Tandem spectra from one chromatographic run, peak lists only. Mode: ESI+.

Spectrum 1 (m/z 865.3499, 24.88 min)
184.0679 = 30 / 236.1134 = 29 / 431.7806 = 17 / 463.3018 = 33 / 533.1541 = 16 / 558.5169 = 22 / 567.5775 = 20 / 584.2743 = 81 / 584.9880 = 25 / 601.5312 = 29 / 604.7769 = 15 / 649.4465 = 19 / 661.4750 = 19 / 665.6035 = 17 / 666.6800 = 33 / 672.5161 = 15 / 679.7928 = 28 / 680.6891 = 92 / 681.3571 = 18 / 688.2687 = 16 / 720.7025 = 16 / 724.5140 = 28 / 735.7800 = 46 / 757.6869 = 24 / 761.6815 = 20 / 767.3881 = 15 / 779.1035 = 15 / 780.7211 = 92 / 797.7750 = 19 / 802.6036 = 24 / 820.8748 = 60 / 821.6366 = 35 / 828.4729 = 37 / 829.6437 = 43 / 847.0789 = 100 / 847.7827 = 74

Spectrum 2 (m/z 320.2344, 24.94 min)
124.0392 = 4 / 127.0734 = 4 / 142.0743 = 4 / 145.1172 = 2 / 147.0820 = 3 / 151.1645 = 7 / 156.0968 = 10 / 165.1650 = 8 / 170.1915 = 5 / 184.0844 = 5 / 187.1307 = 5 / 189.0887 = 2 / 196.1149 = 7 / 205.2194 = 7 / 207.2112 = 8 / 210.9752 = 5 / 212.2059 = 4 / 215.1780 = 2 / 219.2490 = 5 / 221.8659 = 6 / 224.1973 = 3 / 233.1704 = 7 / 238.2911 = 3 / 260.2032 = 8 / 264.2031 = 16 / 274.1829 = 3 / 275.1923 = 8 / 277.0797 = 4 / 278.2538 = 3 / 284.2798 = 6 / 285.2524 = 36 / 289.1728 = 5 / 293.7526 = 5 / 302.2723 = 55 / 303.2505 = 100 / 310.6862 = 11

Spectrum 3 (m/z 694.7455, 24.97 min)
282.2055 = 19 / 305.2242 = 20 / 311.1723 = 15 / 338.3414 = 18 / 375.2502 = 15 / 412.4241 = 20 / 413.1883 = 55 / 414.3083 = 25 / 451.2841 = 32 / 461.0206 = 13 / 495.4244 = 20 / 506.3982 = 29 / 508.5780 = 15 / 509.5792 = 21 / 525.3060 = 29 / 553.1793 = 42 / 554.2160 = 24 / 562.5300 = 22 / 563.4691 = 33 / 571.6012 = 27 / 594.6119 = 20 / 597.6348 = 28 / 606.5963 = 18 / 613.9880 = 14 / 620.5854 = 15 / 621.4372 = 27 / 623.3099 = 14 / 630.5222 = 13 / 634.5845 = 36 / 635.5441 = 39 / 637.3227 = 21 / 638.3656 = 20 / 658.5845 = 17 / 659.6605 = 36 / 676.5746 = 100 / 677.5233 = 94

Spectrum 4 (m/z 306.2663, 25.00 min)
128.0243 = 12 / 130.9981 = 6 / 132.9562 = 12 / 145.0102 = 2 / 149.1791 = 4 / 151.0859 = 2 / 152.0247 = 8 / 163.1979 = 3 / 166.2006 = 7 / 170.2186 = 2 / 173.2256 = 9 / 175.0959 = 4 / 177.1543 = 4 / 187.1151 = 20 / 194.2390 = 2 / 201.0840 = 2 / 205.0566 = 15 / 210.2347 = 3 / 212.2319 = 10 / 214.9709 = 18 / 221.1251 = 7 / 231.0927 = 11 / 250.2269 = 1 / 264.3047 = 6 / 288.3120 = 19 / 289.2578 = 100 / 290.0299 = 4

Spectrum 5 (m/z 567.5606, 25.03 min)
198.1288 = 3 / 205.0237 = 5 / 216.0111 = 4 / 250.9849 = 11 / 405.3378 = 12 / 457.1512 = 100 / 458.1549 = 19 / 475.8932 = 4

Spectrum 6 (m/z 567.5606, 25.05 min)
247.2999 = 2 / 250.9532 = 3 / 263.1855 = 1 / 266.3201 = 3 / 267.3363 = 4 / 269.1876 = 2 / 282.3006 = 21 / 283.2926 = 66 / 284.2761 = 100 / 285.2945 = 72 / 286.2441 = 22 / 395.3479 = 1 / 426.7480 = 2 / 427.7805 = 4 / 451.3946 = 1 / 457.2128 = 12 / 458.3090 = 3 / 477.4947 = 2 / 493.3744 = 2 / 495.4586 = 5 / 507.5213 = 5 / 509.4637 = 1 / 510.4568 = 1 / 521.5667 = 1 / 531.5223 = 2 / 549.5751 = 10 / 550.5868 = 4

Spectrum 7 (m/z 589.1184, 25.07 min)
193.9243 = 3 / 269.0818 = 4 / 290.2742 = 2 / 294.1850 = 2 / 334.3243 = 4 / 365.4470 = 3 / 370.3120 = 6 / 375.4467 = 3 / 395.4033 = 3 / 443.1752 = 3 / 448.0885 = 100 / 448.9255 = 51 / 451.5312 = 4 / 453.8158 = 12 / 454.7423 = 55 / 457.2790 = 3 / 458.4305 = 3 / 473.4339 = 4 / 489.3806 = 3 / 499.8563 = 4 / 501.5582 = 6 / 504.4684 = 6 / 515.5026 = 3 / 516.4428 = 4 / 527.7556 = 5 / 529.5710 = 10 / 530.5054 = 5 / 531.5076 = 9 / 532.5560 = 4 / 545.5258 = 3 / 553.5613 = 9 / 554.4815 = 3 / 560.6400 = 6 / 570.6074 = 5 / 571.5169 = 33 / 572.6505 = 10

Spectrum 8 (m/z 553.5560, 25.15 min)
247.2270 = 2 / 248.2032 = 1 / 265.2835 = 2 / 266.2954 = 3 / 267.3342 = 2 / 270.2518 = 30 / 271.2664 = 53 / 272.2557 = 28 / 282.2826 = 46 / 283.2721 = 100 / 284.2587 = 56 / 535.4002 = 3

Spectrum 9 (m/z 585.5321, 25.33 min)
184.0062 = 4 / 199.1016 = 3 / 232.0852 = 8 / 233.1201 = 3 / 256.1504 = 3 / 281.3500 = 8 / 282.2538 = 9 / 301.3332 = 4 / 304.1825 = 54 / 339.2393 = 4 / 372.0780 = 3 / 374.0498 = 10 / 379.4199 = 9 / 381.4235 = 16 / 397.2735 = 12 / 400.4477 = 3 / 418.8416 = 12 / 425.4103 = 18 / 438.1661 = 14 / 443.4875 = 8 / 444.7574 = 37 / 451.0154 = 26 / 458.5261 = 6 / 464.5091 = 16 / 466.6751 = 7 / 473.3412 = 9 / 488.1970 = 10 / 501.3493 = 6 / 514.1299 = 6 / 522.6270 = 9 / 524.6829 = 12 / 529.3926 = 11 / 543.4355 = 5 / 567.5335 = 40 / 568.6239 = 15 / 585.5238 = 100

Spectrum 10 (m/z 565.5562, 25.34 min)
247.2237 = 2 / 248.1993 = 3 / 265.2185 = 2 / 266.2272 = 3 / 267.2579 = 2 / 282.2778 = 52 / 283.2707 = 100 / 284.2678 = 52

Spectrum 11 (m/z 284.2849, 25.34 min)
95.0818 = 1 / 97.1306 = 2 / 111.0353 = 2 / 112.0570 = 1 / 115.0606 = 2 / 124.0459 = 1 / 128.0140 = 2 / 128.9826 = 2 / 135.0256 = 2 / 136.0523 = 3 / 138.0667 = 2 / 139.1040 = 1 / 142.0593 = 2 / 142.9935 = 2 / 150.0403 = 2 / 151.0552 = 2 / 157.0969 = 3 / 164.1293 = 2 / 165.1414 = 2 / 166.1966 = 2 / 171.0999 = 2 / 178.0771 = 2 / 185.1790 = 2 / 186.1741 = 2 / 192.1434 = 2 / 199.1150 = 3 / 200.1284 = 2 / 213.1999 = 3 / 214.2025 = 2 / 227.2077 = 2 / 228.2516 = 2 / 247.2038 = 5 / 248.2219 = 23 / 249.2151 = 53 / 266.2119 = 38 / 267.2256 = 100

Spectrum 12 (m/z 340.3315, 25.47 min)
88.0503 = 3 / 96.0994 = 4 / 109.1401 = 3 / 136.0717 = 4 / 138.9541 = 4 / 146.9910 = 3 / 163.1951 = 3 / 177.9039 = 11 / 185.1361 = 5 / 200.0014 = 4 / 203.2197 = 5 / 210.1578 = 3 / 221.0328 = 5 / 228.0585 = 2 / 235.1815 = 3 / 242.1908 = 3 / 253.2887 = 2 / 259.1765 = 6 / 266.3042 = 12 / 267.1341 = 10 / 268.1742 = 2 / 269.1583 = 52 / 270.2399 = 2 / 279.0622 = 2 / 282.2264 = 2 / 287.2383 = 6 / 291.3374 = 4 / 295.2834 = 3 / 304.2555 = 2 / 305.3296 = 6 / 309.3443 = 8 / 312.3786 = 6 / 313.3118 = 3 / 322.3272 = 100 / 323.3095 = 58 / 324.8879 = 8

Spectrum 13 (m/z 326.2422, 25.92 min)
87.9800 = 10 / 94.9595 = 2 / 97.0382 = 2 / 98.0397 = 4 / 109.0346 = 3 / 110.1208 = 2 / 112.0379 = 2 / 123.0844 = 2 / 156.1189 = 2 / 165.1389 = 2 / 174.9837 = 2 / 183.0224 = 4 / 188.0869 = 2 / 198.0652 = 3 / 212.1695 = 2 / 224.1206 = 2 / 235.2729 = 2 / 236.1693 = 2 / 238.2017 = 3 / 242.1360 = 2 / 251.0192 = 24 / 252.2267 = 2 / 266.2127 = 9 / 267.2041 = 13 / 268.3140 = 5 / 269.1587 = 6 / 273.3308 = 7 / 281.2956 = 1 / 284.1528 = 3 / 291.1599 = 2 / 294.3355 = 5 / 296.2580 = 4 / 298.2648 = 92 / 308.2357 = 100 / 309.2341 = 23 / 309.8866 = 2

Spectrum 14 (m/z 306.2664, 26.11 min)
109.1062 = 3 / 121.1016 = 2 / 128.1661 = 3 / 136.0556 = 1 / 138.1566 = 2 / 142.0915 = 3 / 149.0207 = 6 / 151.0442 = 3 / 151.9772 = 3 / 156.1042 = 4 / 161.2021 = 1 / 166.1397 = 3 / 168.0906 = 1 / 175.1046 = 13 / 176.1299 = 14 / 178.1429 = 5 / 180.1144 = 4 / 184.1966 = 1 / 187.2098 = 1 / 196.1349 = 1 / 197.2269 = 1 / 201.2363 = 1 / 205.2600 = 6 / 209.2434 = 1 / 210.1793 = 2 / 222.2663 = 2 / 236.2212 = 2 / 243.1913 = 3 / 247.2617 = 4 / 250.2767 = 2 / 263.2013 = 1 / 271.2147 = 30 / 274.3307 = 2 / 275.1676 = 1 / 288.2351 = 25 / 289.2419 = 100

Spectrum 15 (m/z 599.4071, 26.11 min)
94.8566 = 2 / 132.8253 = 3 / 150.8851 = 3 / 176.1667 = 3 / 219.1742 = 85 / 220.1775 = 100 / 221.1807 = 34 / 224.2053 = 3 / 227.0232 = 2 / 295.3072 = 3 / 408.6586 = 2 / 430.3925 = 2 / 515.3560 = 3 / 558.7079 = 2

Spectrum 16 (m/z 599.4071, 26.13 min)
203.0937 = 2 / 204.0725 = 3 / 219.1056 = 96 / 220.1158 = 100 / 221.1357 = 43 / 241.9895 = 1 / 280.1861 = 1 / 303.2162 = 2 / 304.2610 = 1 / 353.1972 = 1 / 384.4389 = 1 / 405.3387 = 2 / 413.5058 = 5 / 455.4586 = 1 / 469.3520 = 1 / 470.1836 = 1 / 501.5133 = 1 / 504.4982 = 1 / 514.2099 = 2 / 515.2361 = 1 / 518.5518 = 1 / 525.4906 = 4 / 526.4167 = 11 / 537.4261 = 1 / 539.5208 = 2 / 541.4587 = 3 / 543.3370 = 2 / 553.6047 = 2 / 563.4395 = 1 / 580.3528 = 4 / 581.7151 = 20 / 582.4934 = 31 / 583.2904 = 1 / 584.2716 = 1 / 591.1653 = 2

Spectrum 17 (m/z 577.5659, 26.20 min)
184.1269 = 3 / 207.1703 = 2 / 212.2176 = 1 / 247.2530 = 3 / 261.2589 = 2 / 265.1666 = 4 / 270.2505 = 9 / 273.1273 = 6 / 279.3431 = 2 / 282.2259 = 61 / 291.2229 = 8 / 292.1642 = 1 / 295.2820 = 4 / 296.2315 = 51 / 308.2747 = 100 / 309.2602 = 2 / 370.3283 = 2 / 392.3799 = 2 / 419.3661 = 1 / 437.1836 = 2 / 479.2168 = 1 / 488.3784 = 2 / 493.1344 = 2 / 516.9207 = 1 / 517.5354 = 4 / 519.6505 = 2 / 522.4485 = 1 / 532.4081 = 1 / 541.6380 = 3 / 542.6607 = 2 / 543.5962 = 2 / 559.6030 = 20 / 560.5620 = 15 / 569.1599 = 4 / 569.9709 = 2 / 577.5660 = 5

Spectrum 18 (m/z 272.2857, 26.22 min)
102.1206 = 22 / 109.1132 = 3 / 119.0111 = 12 / 128.1498 = 19 / 131.1160 = 4 / 134.1419 = 13 / 138.0217 = 6 / 140.0856 = 5 / 142.9462 = 9 / 144.1237 = 3 / 147.0270 = 4 / 153.1307 = 14 / 156.0737 = 4 / 161.1399 = 26 / 165.0988 = 11 / 167.1720 = 5 / 170.1774 = 6 / 172.1540 = 23 / 174.0388 = 9 / 176.1762 = 4 / 177.0875 = 15 / 186.9412 = 9 / 190.1158 = 5 / 200.9169 = 13 / 202.1661 = 22 / 203.1599 = 13 / 209.2381 = 7 / 211.9993 = 8 / 216.1995 = 43 / 227.0847 = 7 / 229.1133 = 17 / 237.2807 = 32 / 254.2708 = 65 / 255.2029 = 100

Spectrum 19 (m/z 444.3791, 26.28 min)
120.9658 = 4 / 127.9789 = 3 / 128.9538 = 5 / 134.0464 = 4 / 155.0949 = 3 / 162.9146 = 4 / 176.9922 = 47 / 222.1100 = 3 / 238.2483 = 4 / 268.7986 = 3 / 301.7481 = 4 / 308.9733 = 4 / 311.2940 = 100 / 332.2685 = 5 / 365.3018 = 6

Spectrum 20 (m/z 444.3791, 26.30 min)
95.1059 = 3 / 157.0892 = 4 / 176.9184 = 29 / 192.9975 = 2 / 205.9858 = 3 / 231.2332 = 3 / 259.0062 = 2 / 285.2588 = 3 / 311.2799 = 100 / 312.2461 = 5 / 313.3121 = 3 / 327.3292 = 6 / 344.8435 = 3 / 347.3438 = 3 / 352.2967 = 3 / 359.3013 = 11 / 360.4086 = 10 / 365.3051 = 12 / 370.2948 = 4 / 371.3449 = 4 / 381.4559 = 6 / 383.3473 = 5 / 384.3856 = 7 / 385.3970 = 2 / 386.3409 = 5 / 387.4305 = 2 / 389.3501 = 3 / 390.1746 = 2 / 399.3366 = 6 / 402.3138 = 2 / 416.2230 = 6 / 426.4843 = 29 / 427.3371 = 50 / 429.1764 = 32 / 434.7593 = 5 / 435.9290 = 15

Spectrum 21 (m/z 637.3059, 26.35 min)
147.1167 = 3 / 184.0729 = 1 / 239.0472 = 3 / 295.1093 = 2 / 337.0236 = 19 / 353.1877 = 2 / 393.0863 = 29 / 469.1172 = 9 / 525.1798 = 59 / 581.2422 = 100 / 637.3013 = 7

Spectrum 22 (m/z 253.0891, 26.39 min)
59.0766 = 32 / 85.0689 = 2 / 97.1191 = 2 / 109.0719 = 7 / 111.0663 = 1 / 115.1111 = 2 / 119.1185 = 1 / 133.1764 = 2 / 135.1554 = 1 / 137.1729 = 5 / 147.0339 = 6 / 149.0614 = 5 / 167.1520 = 7 / 169.1124 = 7 / 171.2029 = 3 / 175.1702 = 6 / 176.1285 = 2 / 176.9922 = 5 / 178.0459 = 2 / 179.2118 = 8 / 183.1006 = 8 / 193.0052 = 35 / 195.0516 = 41 / 196.2518 = 14 / 197.1290 = 4 / 197.8810 = 3 / 211.0126 = 26 / 217.1545 = 14 / 225.1750 = 2 / 235.2406 = 100 / 236.2514 = 11

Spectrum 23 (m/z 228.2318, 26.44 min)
95.0597 = 1 / 97.0820 = 4 / 99.1192 = 1 / 109.0506 = 4 / 113.0515 = 1 / 116.0968 = 1 / 119.1156 = 2 / 128.1326 = 4 / 128.9748 = 3 / 133.0040 = 3 / 151.1758 = 6 / 155.1286 = 1 / 169.0548 = 1 / 170.0413 = 2 / 175.0695 = 24 / 182.1609 = 2 / 186.1314 = 2 / 193.0902 = 91 / 210.0916 = 21 / 211.1042 = 100 / 211.8399 = 2

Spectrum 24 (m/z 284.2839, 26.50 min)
97.0930 = 2 / 98.0526 = 1 / 110.1075 = 2 / 111.0820 = 2 / 112.0932 = 2 / 122.0624 = 1 / 128.0429 = 1 / 129.0289 = 2 / 136.1076 = 1 / 137.0356 = 1 / 138.1207 = 2 / 139.0340 = 1 / 140.0563 = 1 / 149.0782 = 1 / 151.0723 = 2 / 152.1365 = 1 / 157.1311 = 2 / 158.1534 = 1 / 164.1070 = 3 / 165.1615 = 2 / 166.1882 = 1 / 167.1239 = 2 / 171.1283 = 2 / 172.1218 = 2 / 178.1085 = 2 / 185.1663 = 2 / 186.1940 = 2 / 199.2133 = 2 / 200.1565 = 3 / 213.2250 = 2 / 214.1339 = 3 / 247.2563 = 6 / 248.1765 = 18 / 249.1985 = 51 / 266.2145 = 29 / 267.2058 = 100

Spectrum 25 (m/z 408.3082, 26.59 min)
95.0656 = 2 / 123.0161 = 3 / 127.9640 = 3 / 172.9973 = 3 / 192.9961 = 3 / 206.1502 = 2 / 213.1429 = 3 / 220.0739 = 17 / 221.1327 = 100 / 222.1656 = 17 / 248.1233 = 3 / 249.0935 = 19 / 250.0994 = 78 / 251.2055 = 4 / 265.1383 = 2 / 266.1211 = 78 / 268.2809 = 2 / 294.2921 = 4 / 320.1656 = 2 / 321.3546 = 3 / 324.2820 = 3 / 326.3547 = 9 / 327.3039 = 25 / 334.2303 = 6 / 336.2314 = 4 / 338.6838 = 2 / 348.3225 = 11 / 349.2108 = 3 / 350.3728 = 12 / 362.2884 = 40 / 363.2058 = 98 / 373.3605 = 4 / 390.3517 = 49 / 391.3216 = 46 / 392.0974 = 4 / 406.2823 = 5

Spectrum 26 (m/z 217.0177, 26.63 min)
105.0803 = 3 / 112.9419 = 3 / 115.0725 = 6 / 129.0109 = 6 / 130.0823 = 10 / 133.1782 = 16 / 135.0311 = 2 / 147.1083 = 12 / 155.0979 = 20 / 157.1411 = 100 / 157.9277 = 12 / 159.0784 = 10 / 173.2211 = 52 / 175.0326 = 4 / 181.1680 = 4 / 182.0173 = 5 / 189.1665 = 6 / 199.1264 = 59

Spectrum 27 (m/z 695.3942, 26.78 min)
90.9846 = 5 / 116.9063 = 5 / 238.8545 = 5 / 259.9962 = 5 / 282.1872 = 5 / 289.2372 = 4 / 297.1169 = 5 / 581.2789 = 12 / 637.3406 = 100 / 685.3627 = 5 / 695.3901 = 36

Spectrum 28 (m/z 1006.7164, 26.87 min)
239.0641 = 16 / 259.1882 = 13 / 261.2405 = 15 / 273.2627 = 28 / 277.2896 = 100 / 291.2047 = 49 / 295.2864 = 82 / 307.2953 = 14 / 333.3678 = 11 / 351.3245 = 45 / 365.3952 = 16 / 369.3741 = 30 / 443.4615 = 11 / 479.4564 = 15 / 489.5463 = 11 / 503.6096 = 18 / 505.4429 = 30 / 507.5532 = 11 / 515.4978 = 27 / 517.5749 = 29 / 521.4925 = 13 / 531.5057 = 12 / 533.5259 = 20 / 557.3967 = 21 / 563.5443 = 11 / 567.7637 = 11 / 573.5952 = 32 / 623.6344 = 48 / 627.5463 = 56 / 641.5621 = 51 / 645.6003 = 69 / 659.6589 = 49 / 717.6876 = 13 / 825.7454 = 12 / 988.8076 = 22 / 989.7703 = 27

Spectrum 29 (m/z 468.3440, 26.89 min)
98.9833 = 8 / 103.8801 = 3 / 118.0125 = 3 / 127.0194 = 3 / 128.9531 = 7 / 133.8591 = 3 / 141.0708 = 3 / 142.0264 = 5 / 147.9471 = 3 / 155.0111 = 7 / 164.9200 = 17 / 187.9708 = 3 / 237.2095 = 3 / 239.0450 = 5 / 247.7227 = 3 / 260.9766 = 3 / 294.3152 = 62 / 295.3185 = 49 / 296.3222 = 100 / 297.1271 = 5 / 312.3269 = 15 / 313.3289 = 14 / 314.3328 = 35 / 327.2227 = 4 / 393.2959 = 4 / 394.2987 = 14 / 413.0530 = 12 / 425.3048 = 3 / 441.4444 = 3 / 450.3244 = 17

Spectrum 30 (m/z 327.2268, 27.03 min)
115.0469 = 2 / 125.0254 = 2 / 132.9873 = 3 / 134.1035 = 2 / 142.1612 = 2 / 151.1923 = 2 / 169.0274 = 3 / 175.0943 = 5 / 182.9709 = 5 / 185.1912 = 2 / 186.9062 = 3 / 195.1536 = 2 / 197.1671 = 7 / 202.1912 = 2 / 205.0491 = 2 / 207.1483 = 3 / 227.1593 = 2 / 235.1997 = 4 / 239.1970 = 5 / 243.1006 = 8 / 247.2964 = 2 / 250.9948 = 58 / 253.1570 = 8 / 255.2208 = 14 / 257.3226 = 2 / 267.1752 = 9 / 271.1975 = 4 / 275.2274 = 2 / 280.1661 = 3 / 281.2899 = 3 / 282.3409 = 5 / 285.3099 = 9 / 291.2646 = 3 / 299.3326 = 27 / 309.2967 = 100 / 310.3159 = 12

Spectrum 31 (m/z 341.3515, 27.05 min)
95.0850 = 14 / 128.9534 = 100 / 174.0462 = 11 / 209.0781 = 33 / 212.1988 = 10 / 234.9186 = 19 / 271.2838 = 22 / 324.9859 = 61 / 325.9891 = 19

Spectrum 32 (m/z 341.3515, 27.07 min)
112.9974 = 6 / 117.0043 = 6 / 126.9349 = 7 / 137.1103 = 16 / 151.1445 = 5 / 152.1889 = 18 / 157.0368 = 21 / 165.0991 = 3 / 179.1390 = 19 / 187.2008 = 31 / 211.0868 = 10 / 215.2224 = 13 / 219.1082 = 6 / 223.1995 = 5 / 225.2727 = 5 / 229.2152 = 4 / 239.2245 = 4 / 245.2350 = 5 / 253.2721 = 5 / 256.2932 = 4 / 265.2042 = 20 / 267.1973 = 19 / 269.2312 = 26 / 271.3398 = 35 / 275.3119 = 6 / 281.1930 = 58 / 282.2995 = 15 / 285.1376 = 11 / 286.9285 = 8 / 294.3214 = 7 / 295.2019 = 4 / 300.2149 = 3 / 305.3264 = 8 / 323.2928 = 100 / 325.2201 = 6 / 326.1419 = 31

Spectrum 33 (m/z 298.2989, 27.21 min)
81.1064 = 1 / 97.1221 = 2 / 111.1339 = 1 / 112.0739 = 1 / 125.1581 = 2 / 135.0969 = 1 / 137.1245 = 2 / 150.1228 = 1 / 153.1330 = 1 / 156.1628 = 1 / 157.1504 = 2 / 165.2080 = 1 / 166.1073 = 2 / 167.1435 = 1 / 171.1731 = 2 / 172.1940 = 1 / 178.2234 = 1 / 181.1796 = 1 / 183.2237 = 1 / 185.1502 = 2 / 192.1638 = 1 / 198.2032 = 1 / 199.1643 = 2 / 207.2266 = 1 / 213.2485 = 2 / 220.0667 = 2 / 242.2892 = 2 / 253.2924 = 1 / 256.3107 = 2 / 261.2373 = 3 / 263.2658 = 46 / 280.2875 = 11 / 281.2913 = 100 / 282.0838 = 2

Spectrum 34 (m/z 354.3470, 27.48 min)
103.0113 = 85 / 112.1461 = 3 / 124.1089 = 2 / 125.0888 = 2 / 138.0758 = 2 / 175.1159 = 30 / 176.0859 = 2 / 181.1348 = 2 / 191.1903 = 4 / 192.1236 = 2 / 194.1892 = 3 / 196.1887 = 3 / 235.1324 = 3 / 248.1932 = 3 / 266.2629 = 4 / 267.0471 = 20 / 267.8940 = 2 / 269.0746 = 3 / 276.3387 = 3 / 281.3454 = 2 / 282.2828 = 5 / 283.3500 = 5 / 285.0309 = 6 / 294.3646 = 8 / 295.2987 = 11 / 297.3302 = 2 / 309.2029 = 7 / 310.1751 = 9 / 318.2717 = 3 / 322.1799 = 2 / 323.0111 = 2 / 326.3916 = 6 / 336.2896 = 100 / 337.3173 = 50 / 338.3884 = 3 / 339.2183 = 8

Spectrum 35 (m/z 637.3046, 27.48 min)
133.0859 = 1 / 147.1164 = 2 / 165.0309 = 3 / 184.0733 = 1 / 239.0453 = 1 / 241.0621 = 2 / 297.1255 = 3 / 337.0236 = 7 / 353.1875 = 20 / 393.0858 = 22 / 449.1485 = 2 / 469.1158 = 4 / 525.1786 = 33 / 581.2397 = 79 / 581.3232 = 3 / 637.3015 = 100

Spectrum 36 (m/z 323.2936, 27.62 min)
95.0852 = 40 / 97.1010 = 25 / 109.0646 = 18 / 109.1009 = 68 / 111.1165 = 15 / 113.0595 = 100 / 121.1010 = 16 / 123.0803 = 37 / 123.1167 = 70 / 127.0752 = 28 / 135.1172 = 11 / 137.0959 = 44 / 137.1323 = 64 / 141.0907 = 30 / 151.1118 = 27 / 151.1481 = 43 / 155.1068 = 38 / 165.1272 = 19 / 165.1637 = 32 / 169.1218 = 20 / 179.1427 = 25 / 179.1792 = 26 / 183.1380 = 19 / 193.1580 = 14 / 193.1952 = 16 / 197.1530 = 17 / 207.1751 = 13 / 207.2105 = 11 / 221.1890 = 16 / 221.2263 = 9 / 225.1855 = 9 / 235.2049 = 9 / 239.2021 = 9 / 277.2890 = 38 / 305.2827 = 34 / 323.2918 = 73

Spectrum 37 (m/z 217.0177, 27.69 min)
110.9945 = 7 / 115.0800 = 8 / 127.9686 = 4 / 134.9862 = 4 / 147.1171 = 7 / 155.0808 = 100 / 157.0721 = 91 / 158.1090 = 2 / 161.1494 = 4 / 171.1971 = 5 / 173.0844 = 50 / 175.0006 = 19 / 199.1964 = 84 / 200.1322 = 11

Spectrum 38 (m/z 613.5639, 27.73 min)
212.2065 = 8 / 249.1917 = 8 / 312.3589 = 15 / 318.3366 = 26 / 319.3046 = 8 / 331.3184 = 9 / 339.2747 = 10 / 357.3494 = 28 / 358.1513 = 28 / 362.3224 = 8 / 368.2478 = 8 / 369.3054 = 34 / 410.3109 = 8 / 439.4218 = 15 / 475.5615 = 22 / 485.4296 = 9 / 497.3945 = 10 / 502.4020 = 29 / 511.5059 = 9 / 526.4856 = 8 / 527.6016 = 10 / 528.2524 = 26 / 528.9831 = 11 / 537.2307 = 9 / 539.4782 = 11 / 552.4658 = 8 / 553.4531 = 13 / 555.4723 = 8 / 570.1102 = 23 / 571.4984 = 25 / 594.2186 = 8 / 595.4651 = 59 / 596.5736 = 100 / 597.5667 = 32 / 599.2888 = 13 / 613.5672 = 70

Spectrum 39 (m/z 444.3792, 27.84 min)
123.0022 = 6 / 162.0351 = 8 / 176.0239 = 6 / 187.1501 = 11 / 206.0957 = 8 / 207.1424 = 11 / 225.1227 = 5 / 266.2383 = 7 / 296.3706 = 8 / 300.3449 = 47 / 311.3840 = 33 / 318.2716 = 8 / 321.1886 = 10 / 326.3089 = 10 / 327.3716 = 9 / 332.2884 = 12 / 339.1495 = 5 / 340.9168 = 14 / 345.3477 = 8 / 347.3254 = 20 / 348.2143 = 6 / 359.0999 = 36 / 363.2215 = 17 / 369.1221 = 6 / 370.3203 = 17 / 384.3908 = 13 / 385.1454 = 9 / 388.4265 = 30 / 399.3842 = 32 / 408.4884 = 11 / 409.3705 = 14 / 427.4772 = 64 / 428.3689 = 19 / 429.2162 = 100 / 430.1956 = 11 / 435.7991 = 11

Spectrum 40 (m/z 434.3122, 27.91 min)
109.1146 = 12 / 122.1324 = 7 / 141.1284 = 8 / 153.0004 = 8 / 169.0330 = 7 / 218.2078 = 11 / 276.0595 = 9 / 280.0670 = 12 / 294.2762 = 14 / 306.3243 = 9 / 315.2430 = 10 / 319.2152 = 8 / 321.8829 = 7 / 322.9028 = 46 / 324.1329 = 13 / 324.9478 = 23 / 344.1895 = 9 / 349.9751 = 9 / 360.4358 = 9 / 374.3048 = 29 / 375.1961 = 26 / 376.2771 = 39 / 377.0319 = 10 / 378.3794 = 7 / 379.3051 = 23 / 381.4046 = 8 / 389.2541 = 20 / 390.1108 = 10 / 391.3104 = 16 / 392.2883 = 18 / 399.3141 = 7 / 400.8228 = 8 / 406.4445 = 9 / 416.3376 = 100 / 417.3313 = 64 / 425.9362 = 11

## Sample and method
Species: Homo sapiens
Instrument: LTQ Orbitrap Velos
Preparation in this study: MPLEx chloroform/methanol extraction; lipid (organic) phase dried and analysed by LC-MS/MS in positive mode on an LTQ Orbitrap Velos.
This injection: time: 12 hours; material: Calu-3 2B4 cells; method: lipidomics, positive mode; treatment: MERS-CoV expressing RFP infection
Dataset: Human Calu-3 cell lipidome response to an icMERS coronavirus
